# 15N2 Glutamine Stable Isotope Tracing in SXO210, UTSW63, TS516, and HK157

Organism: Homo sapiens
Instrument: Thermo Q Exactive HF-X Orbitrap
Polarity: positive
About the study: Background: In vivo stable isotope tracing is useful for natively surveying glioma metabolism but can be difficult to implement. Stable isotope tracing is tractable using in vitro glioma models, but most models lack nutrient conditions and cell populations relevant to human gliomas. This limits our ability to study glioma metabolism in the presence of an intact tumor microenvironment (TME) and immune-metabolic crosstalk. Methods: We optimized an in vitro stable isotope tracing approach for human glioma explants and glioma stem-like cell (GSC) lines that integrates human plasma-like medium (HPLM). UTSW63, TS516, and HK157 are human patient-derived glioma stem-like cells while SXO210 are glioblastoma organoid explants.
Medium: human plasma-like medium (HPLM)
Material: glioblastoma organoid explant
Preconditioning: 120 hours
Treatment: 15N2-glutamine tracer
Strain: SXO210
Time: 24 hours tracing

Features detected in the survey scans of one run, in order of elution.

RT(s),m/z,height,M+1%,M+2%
286,210.073,8.0e4,-,-
286,167.081,8.0e4,-,-
286,312.127,8.0e4,-,-
286,396.330,7.8e4,-,-
286,136.994,7.6e4,-,-
286,193.133,7.4e4,-,-
286,212.164,5.8e4,-,-
286,252.048,5.6e4,-,-
286,405.198,4.8e4,-,-
286,297.158,4.6e4,-,-
286,285.110,4.5e4,-,-
286,150.078,3.9e4,-,-
288,112.087,1.3e6,-,-
288,620.361,1.6e5,-,-
288,212.099,1.6e5,-,-
288,170.128,1.0e5,-,-
288,762.589,6.7e4,-,-
288,184.205,6.6e4,-,-
288,514.392,6.3e4,-,-
289,811.600,4.7e4,-,-
290,118.089,1.2e5,-,-
290,528.177,7.5e4,-,-
290,732.551,6.1e4,-,-
290,590.423,4.6e4,-,-
291,74.096,1.5e6,-,-
292,212.102,7.3e4,-,-
293,102.066,1.2e5,-,-
293,175.089,4.4e4,-,-
295,121.072,8.2e4,-,-
295,289.039,4.2e4,-,-
296,114.091,7.1e5,-,-
296,305.013,5.4e4,-,-
297,119.126,9.0e4,-,-
298,277.183,4.3e5,-,-
298,146.027,2.8e5,-,-
298,250.104,2.4e5,-,-
298,194.117,1.1e5,-,-
299,146.117,2.9e5,-,-
299,155.081,1.5e5,-,-
299,126.102,1.4e5,-,-
300,137.042,1.3e6,-,-
300,137.074,5.7e5,-,-
300,371.100,5.3e5,-,-
300,463.144,3.7e5,-,-
300,234.939,2.3e5,-,-
300,248.058,2.1e5,-,-
300,158.991,1.8e5,-,-
300,414.319,1.5e5,-,-
300,109.076,1.3e5,-,-
301,225.198,3.9e5,-,-
301,154.072,3.9e5,-,-
301,429.086,3.6e5,-,-
301,160.024,3.4e5,-,-
301,175.998,2.7e5,-,-
301,520.311,2.7e5,-,-
301,223.063,2.4e5,-,-
301,136.021,2.3e5,-,-
301,239.094,2.1e5,-,-
301,97.076,1.4e5,-,-
303,196.983,1.4e6,-,-
303,94.040,2.7e5,-,-
303,300.468,2.0e5,-,-
303,240.108,1.4e5,-,-
303,482.402,1.3e5,-,-
303,72.496,1.0e5,-,-
304,196.093,6.2e5,-,-
304,110.034,5.7e5,-,-
304,178.072,4.2e5,-,-
304,221.083,3.4e5,-,-
304,218.078,2.0e5,-,-
304,447.114,1.9e5,-,-
304,296.062,1.9e5,-,-
304,90.055,1.9e5,-,-
304,77.847,1.8e5,-,-
304,425.206,1.8e5,-,-
304,246.205,1.8e5,-,-
304,155.154,1.6e5,-,-
304,372.099,1.6e5,-,-
304,208.169,1.6e5,-,-
304,72.081,1.2e5,-,-
305,181.009,1.6e6,-,-
305,225.200,7.2e5,-,-
305,119.035,5.0e5,-,-
305,136.624,4.0e5,-,-
305,137.469,3.7e5,-,-
305,212.957,2.9e5,-,-
305,317.047,2.4e5,-,-
305,195.098,2.0e5,-,-
305,369.120,1.7e5,-,-
305,346.330,1.4e5,-,-
305,136.087,1.2e5,-,-
305,484.382,1.2e5,-,-
306,262.200,2.2e5,-,-
306,174.958,1.9e5,-,-
306,159.033,1.8e5,-,-
306,144.101,1.6e5,-,-
306,162.075,1.4e5,-,-
306,87.055,1.2e5,-,-
306,77.859,1.1e5,-,-
307,85.028,1.1e6,-,-
307,137.058,1.0e6,-,-
307,137.040,7.6e5,-,-
307,159.065,4.1e5,-,-
307,310.175,2.6e5,-,-
307,84.064,2.1e5,-,-
307,137.065,2.1e5,-,-
307,130.086,1.6e5,-,-
307,84.044,1.2e5,-,-
308,241.154,1.4e6,-,-
308,209.101,4.7e5,-,-
308,218.965,3.0e5,-,-
308,300.277,2.5e5,-,-
308,202.991,2.4e5,-,-
308,313.142,2.0e5,-,-
308,393.171,1.8e5,-,-
308,123.079,1.5e5,-,-
308,377.228,1.3e5,-,-
308,546.399,1.1e5,-,-
309,231.083,2.8e5,-,-
309,218.132,2.6e5,-,-
309,213.122,2.4e5,-,-
309,172.115,2.4e5,-,-
309,117.102,1.5e5,-,-
309,213.159,1.2e5,-,-
311,209.040,1.5e5,-,-
311,94.065,7.1e4,-,-
313,788.613,6.3e4,-,-
313,188.092,6.1e4,-,-
314,112.087,1.4e6,5,-
314,229.153,3.6e5,-,-
314,118.083,1.2e5,-,-
314,96.044,8.9e4,-,-
314,202.107,5.8e4,-,-
315,187.126,2.1e5,-,-
315,125.107,1.7e5,-,-
315,166.107,1.1e5,-,-
315,250.179,1.1e5,-,-
315,178.035,4.7e4,-,-
316,148.096,1.2e6,6,-
316,90.091,7.8e5,-,-
316,244.190,1.3e5,-,-
316,502.371,1.0e5,-,-
316,154.044,9.3e4,-,-
316,209.012,8.8e4,-,-
316,572.435,7.4e4,-,-
316,231.133,7.3e4,-,-
316,396.330,6.9e4,-,-
316,143.081,6.3e4,-,-
316,203.183,5.6e4,-,-
316,448.115,4.4e4,-,-
318,322.076,6.1e4,-,-
318,290.267,5.8e4,-,-
318,136.112,3.9e4,-,-
319,310.200,7.0e4,-,-
319,185.164,5.7e4,-,-
319,126.074,5.3e4,-,-
319,213.094,4.1e4,-,-
320,178.122,6.2e5,-,-
320,246.133,1.2e5,-,-
320,97.039,1.1e5,-,-
320,222.148,9.1e4,-,-
320,113.047,8.7e4,-,-
320,423.204,4.3e4,-,-
320,590.424,4.2e4,-,-
321,146.980,3.0e5,-,-
321,338.883,6.0e4,-,-
321,372.103,5.9e4,-,-
321,734.566,3.8e4,-,-
322,81.045,1.6e5,-,-
322,138.066,5.4e4,-,-
322,260.905,3.9e4,-,-
322,114.055,3.8e4,-,-
323,146.081,8.6e4,-,-
323,174.112,5.8e4,-,-
325,199.156,4.7e5,-,-
325,78.956,2.4e5,-,-
325,212.100,1.1e5,-,-
325,156.101,7.9e4,-,-
325,164.108,7.4e4,-,-
325,112.895,5.4e4,-,-
325,322.908,5.3e4,-,-
325,236.163,4.7e4,-,-
325,233.914,4.6e4,-,-
325,128.107,4.2e4,-,-
325,139.075,4.2e4,-,-
326,104.107,6.0e5,-,-
326,139.097,8.3e4,-,-
326,104.016,7.9e4,-,-
326,389.229,4.8e4,-,-
326,470.366,3.9e4,-,-
327,88.021,8.1e4,-,-
327,80.948,6.7e4,-,-
327,320.872,5.3e4,-,-
327,200.893,4.2e4,-,-
327,139.017,3.9e4,-,-
329,144.982,7.2e5,-,-
329,134.081,6.3e5,-,-
329,144.927,5.6e5,-,-
329,128.953,5.0e5,-,-
329,112.050,4.1e5,-,-
329,129.065,2.9e5,-,-
329,127.072,2.1e5,-,-
329,76.076,1.5e5,-,-
329,212.101,9.4e4,-,-
329,302.195,4.9e4,-,-
329,176.875,4.4e4,-,-
329,115.094,3.8e4,-,-
330,244.932,5.7e4,-,-
330,492.243,3.8e4,-,-
332,239.095,7.6e4,-,-
332,132.065,5.4e4,-,-
332,179.063,4.4e4,-,-
332,199.038,4.0e4,-,-
333,114.091,7.4e5,-,-
333,102.127,5.8e4,-,-
333,142.159,4.2e4,-,-
334,87.044,9.4e5,-,-
334,166.082,2.0e5,-,-
334,271.142,2.0e5,-,-
334,113.107,7.3e4,-,-
334,313.175,4.3e4,-,-
334,146.085,4.3e4,-,-
334,102.034,4.1e4,-,-
335,103.054,1.4e6,-,-
335,106.086,2.4e5,-,-
335,121.077,2.2e5,-,-
335,131.049,1.5e5,-,-
335,161.164,8.5e4,-,-
336,167.083,5.0e5,-,-
336,210.049,4.4e5,-,-
336,160.901,2.6e5,-,-
336,107.049,1.7e5,-,-
336,226.023,1.5e5,-,-
336,232.143,1.3e5,-,-
336,311.133,8.1e4,-,-
336,134.027,7.7e4,-,-
336,121.065,5.1e4,-,-
337,131.117,8.6e4,-,-
340,205.120,9.7e5,-,-
341,176.139,1.1e6,-,-
341,145.049,8.5e5,-,-
341,203.357,5.3e5,-,-
341,204.892,5.0e5,-,-
341,119.083,4.8e5,-,-
341,300.468,3.3e5,-,-
341,117.749,3.1e5,-,-
342,225.201,1.2e6,-,-
342,205.120,1.2e6,-,-
342,257.146,7.4e5,-,-
342,226.104,6.6e5,-,-
342,242.077,2.6e5,-,-
342,172.152,2.6e5,-,-
342,114.073,2.1e5,-,-
342,84.081,1.8e5,-,-
343,225.204,7.2e5,-,-
343,118.094,6.8e5,-,-
343,77.804,1.8e5,-,-
344,270.090,6.8e5,-,-
344,133.098,6.1e5,-,-
344,178.137,4.4e5,-,-
345,204.146,1.5e6,-,-
345,559.148,1.5e6,-,-
345,144.101,1.3e6,-,-
345,235.200,8.4e5,-,-
345,292.072,8.3e5,-,-
345,329.024,8.1e5,-,-
345,332.095,7.2e5,-,-
345,313.050,6.8e5,-,-
345,456.123,5.3e5,-,-
345,309.041,5.1e5,-,-
345,402.178,4.9e5,-,-
345,199.180,3.7e5,-,-
345,138.042,3.3e5,-,-
345,575.122,3.0e5,-,-
345,77.849,2.6e5,-,-
347,262.110,1.4e5,-,-
349,328.135,6.8e5,-,-
349,137.049,5.0e5,-,-
349,137.048,4.1e5,-,-
349,137.016,2.9e5,-,-
349,214.090,2.0e5,-,-
350,225.200,7.5e5,-,-
350,162.129,4.6e5,-,-
350,185.164,2.7e5,-,-
350,166.122,2.6e5,-,-
350,187.126,2.6e5,-,-
350,392.020,2.1e5,-,-
350,464.141,2.0e5,-,-
350,87.044,1.5e5,-,-
351,242.099,3.3e5,-,-
351,345.218,3.0e5,-,-
351,119.119,2.5e5,-,-
351,84.044,1.7e5,-,-
351,202.107,1.4e5,-,-
351,102.055,1.4e5,-,-
351,116.070,1.3e5,-,-
352,445.118,1.1e6,32,-
352,462.144,9.6e5,-,-
352,295.102,3.2e5,-,-
352,385.151,2.0e5,-,-
352,414.002,1.4e5,-,-
353,376.046,2.0e5,-,-
353,208.918,1.5e5,-,-
355,115.123,1.3e6,5,-
355,88.075,1.2e6,-,-
355,111.091,5.7e5,-,-
355,116.107,1.9e5,-,-
355,161.164,1.7e5,-,-
355,502.371,9.1e4,-,-
355,139.123,6.3e4,-,-
355,72.044,6.3e4,-,-
355,130.122,6.3e4,-,-
355,346.330,5.0e4,-,-
356,75.100,5.2e5,-,-
356,107.966,4.9e5,-,-
356,123.940,2.6e5,-,-
356,293.894,1.3e5,-,-
356,84.081,8.3e4,-,-
356,76.039,8.1e4,-,-
356,335.027,6.7e4,-,-
356,74.084,6.6e4,-,-
356,394.846,6.6e4,-,-
356,431.084,6.1e4,-,-
356,183.061,5.1e4,-,-
356,248.910,4.3e4,-,-
357,97.039,8.6e4,-,-
357,192.944,8.3e4,-,-
357,382.043,7.6e4,-,-
357,378.872,6.0e4,-,-
357,159.112,5.0e4,-,-
357,388.127,4.2e4,-,-
358,335.104,7.2e5,15,-
358,403.178,7.4e4,-,-
358,319.053,6.6e4,-,-
358,155.154,6.0e4,-,-
358,89.079,5.4e4,-,-
358,108.080,5.2e4,-,-
358,428.371,4.5e4,-,-
358,528.410,4.0e4,-,-
358,178.133,3.8e4,-,-
359,140.002,4.0e5,-,-
359,144.982,3.8e5,-,-
359,138.054,2.6e5,-,-
359,87.092,1.5e5,-,-
359,87.093,9.4e4,-,-
359,252.170,7.5e4,-,-
359,185.021,7.5e4,-,-
359,353.115,7.1e4,-,-
359,166.097,6.9e4,-,-
359,297.081,6.4e4,-,-
359,174.123,6.1e4,-,-
359,225.029,5.3e4,-,-
359,155.081,5.2e4,-,-
360,158.153,7.9e5,-,-
360,125.107,1.4e5,-,-
360,133.133,1.3e5,-,-
360,355.068,1.1e5,-,-
360,170.096,5.9e4,-,-
362,79.990,3.0e5,-,-
362,248.075,6.3e4,-,-
362,94.065,5.3e4,-,-
362,196.096,4.3e4,-,-
363,104.107,1.1e6,3,-
363,590.423,4.3e4,-,-
364,160.096,1.1e5,-,-
366,212.103,6.5e4,-,-
366,283.044,5.4e4,-,-
367,129.102,3.2e5,-,-
367,266.074,2.4e5,-,-
367,101.107,1.4e5,-,-
367,267.071,1.3e5,-,-
367,120.966,6.9e4,-,-
367,123.079,6.6e4,-,-
367,162.899,6.2e4,-,-
367,404.175,4.8e4,-,-
367,224.062,4.1e4,-,-
367,110.071,3.9e4,-,-
369,112.050,1.6e6,3,3
369,158.154,1.0e6,7,-
369,124.087,9.8e5,-,-
369,165.050,8.4e5,-,-
369,113.047,6.0e5,-,-
369,244.092,4.4e5,10,-
369,245.089,2.3e5,-,-
369,282.047,9.3e4,-,-
369,176.875,6.5e4,-,-
369,207.123,4.8e4,-,-
369,287.243,4.1e4,-,-
369,121.064,3.9e4,-,-
370,144.927,1.3e6,-,-
370,160.901,5.5e5,-,-
370,150.058,1.8e5,-,-
370,184.919,8.5e4,-,-
370,130.108,6.3e4,-,-
370,440.309,4.5e4,-,-
372,118.065,1.2e5,-,-
372,206.139,5.9e4,-,-
372,159.091,4.9e4,-,-
373,140.001,4.6e5,-,-
373,146.060,1.2e5,-,-
